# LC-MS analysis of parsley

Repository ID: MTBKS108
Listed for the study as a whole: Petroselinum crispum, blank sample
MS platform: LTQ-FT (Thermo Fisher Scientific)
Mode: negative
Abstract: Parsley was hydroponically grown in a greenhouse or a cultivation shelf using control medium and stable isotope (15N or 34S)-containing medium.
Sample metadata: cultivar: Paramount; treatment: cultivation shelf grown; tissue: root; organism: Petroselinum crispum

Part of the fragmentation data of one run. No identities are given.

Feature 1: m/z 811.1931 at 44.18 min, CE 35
strong (>30%): 767.277
weak (<5%): 535.174 789.550 534.324

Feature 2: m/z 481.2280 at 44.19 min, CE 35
strong (>30%): 349.221
medium (5-30%): 463.374 331.276
weak (<5%): 187.167 391.377 350.321 462.769

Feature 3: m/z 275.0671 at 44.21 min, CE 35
strong (>30%): 204.095
medium (5-30%): 203.100 232.168
weak (<5%): 231.087

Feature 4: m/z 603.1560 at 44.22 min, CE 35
strong (>30%): 559.377 558.349
medium (5-30%): 417.348 429.289 399.258 446.133 315.192 585.167 447.297 379.208 531.198 427.353 557.272 428.230

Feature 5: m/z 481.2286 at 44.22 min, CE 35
strong (>30%): 349.233
medium (5-30%): 463.296 331.294
weak (<5%): 187.110 391.337 350.338

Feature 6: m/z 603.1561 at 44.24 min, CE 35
strong (>30%): 559.269
medium (5-30%): 429.302 558.255 417.216 446.439 447.408 399.152 585.232 402.211 427.208 403.174 315.174 272.323 568.986

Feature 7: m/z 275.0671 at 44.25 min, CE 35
strong (>30%): 204.055 203.053
medium (5-30%): 232.077
weak (<5%): 231.048

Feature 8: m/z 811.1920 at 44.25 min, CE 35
strong (>30%): 767.345
weak (<5%): 535.244 534.091 634.517

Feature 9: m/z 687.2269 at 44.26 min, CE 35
strong (>30%): 669.259
medium (5-30%): 543.317 657.361 585.245
weak (<5%): 535.329 311.175 643.378 463.374 639.311 625.443

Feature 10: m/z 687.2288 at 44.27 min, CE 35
strong (>30%): 669.300 543.335
medium (5-30%): 657.378 585.352 535.405
weak (<5%): 311.238 643.312 463.214 625.410 639.332

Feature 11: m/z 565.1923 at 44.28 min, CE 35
strong (>30%): 361.264
medium (5-30%): 339.214 327.182 403.132 271.225 359.314 529.558
weak (<5%): 505.237 547.433 491.286 521.244 356.739 399.256 269.112

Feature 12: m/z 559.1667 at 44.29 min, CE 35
strong (>30%): 399.181 417.218 515.348 179.076
medium (5-30%): 373.190 164.053 541.306 383.138 379.228
weak (<5%): 241.168 285.049 158.987 427.265 174.940

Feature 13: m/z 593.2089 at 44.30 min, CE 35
strong (>30%): 575.468 513.307 335.032 511.176 549.425 504.734
medium (5-30%): 322.995 417.262 337.222 461.200 389.188 505.433 547.428 269.058

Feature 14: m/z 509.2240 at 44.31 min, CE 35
strong (>30%): 463.267
weak (<5%): 465.300 311.309

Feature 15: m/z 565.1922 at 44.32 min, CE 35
strong (>30%): 361.227 339.262
medium (5-30%): 327.141 359.308 356.687 523.345 529.584 271.200
weak (<5%): 547.300 491.428 403.340 269.255 389.359 521.331

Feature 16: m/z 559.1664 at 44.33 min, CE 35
strong (>30%): 399.183 417.259 515.360 179.097 373.262
medium (5-30%): 164.021 541.275 383.245 379.304 285.113 241.122
weak (<5%): 159.136 267.189 175.019

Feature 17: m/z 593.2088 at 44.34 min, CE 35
strong (>30%): 513.228 575.317 335.243 504.380 547.263 510.898
medium (5-30%): 505.401 533.434 549.361 323.082 431.283 284.977 417.309 269.113

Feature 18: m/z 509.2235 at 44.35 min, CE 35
strong (>30%): 463.286
weak (<5%): 465.328 328.904

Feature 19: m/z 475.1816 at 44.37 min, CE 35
strong (>30%): 431.281
medium (5-30%): 429.297 231.047 457.266
weak (<5%): 216.073 456.351 243.166 313.236 218.146 415.223 355.256 217.134 295.156 433.473

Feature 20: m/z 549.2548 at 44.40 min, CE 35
strong (>30%): 503.228 373.345 531.362 489.362
medium (5-30%): 387.085 417.275 505.405 477.138 369.177 507.462 519.101 401.178 429.214 241.031

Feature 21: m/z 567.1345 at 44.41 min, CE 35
strong (>30%): 399.242 417.268
medium (5-30%): 535.259
weak (<5%): 523.329 285.120 391.362 431.125 549.073 381.159 371.291 387.367 477.084 362.309 530.567

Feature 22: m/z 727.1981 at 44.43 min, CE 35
strong (>30%): 708.343 709.352 565.273 683.280 414.176 413.367
medium (5-30%): 564.346 690.449 550.235 274.967 682.429 666.407 576.495 536.379

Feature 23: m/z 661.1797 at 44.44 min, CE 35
strong (>30%): 539.287
medium (5-30%): 617.345 457.323
weak (<5%): 439.235

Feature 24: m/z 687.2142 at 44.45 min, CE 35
strong (>30%): 543.291
medium (5-30%): 585.334 535.369 669.229 625.249 311.205
weak (<5%): 639.349 545.171 517.275

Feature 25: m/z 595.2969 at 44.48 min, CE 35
strong (>30%): 549.475
medium (5-30%): 373.228 551.361
weak (<5%): 506.006 301.358 369.062 523.305 491.028 563.852 399.229 228.971 250.982 507.180 509.350

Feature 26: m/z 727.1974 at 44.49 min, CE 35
strong (>30%): 708.405 709.399 682.562
medium (5-30%): 274.999 414.309 683.451 666.367 690.351 536.212 564.507 696.279 535.304 550.441 565.418

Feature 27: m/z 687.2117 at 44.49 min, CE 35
strong (>30%): 543.266
medium (5-30%): 585.257 535.301 669.212 311.212
weak (<5%): 625.342 639.235 545.226 517.246

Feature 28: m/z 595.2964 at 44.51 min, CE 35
strong (>30%): 549.376
medium (5-30%): 373.164 551.284 506.176
weak (<5%): 577.390 374.144 317.280 368.961 507.315 419.365 492.413 515.478 271.135 463.459

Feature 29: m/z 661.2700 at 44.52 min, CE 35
strong (>30%): 539.216 617.445
medium (5-30%): 457.175
weak (<5%): 439.278

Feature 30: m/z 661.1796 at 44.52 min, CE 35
strong (>30%): 539.206
medium (5-30%): 617.384 457.327 439.273
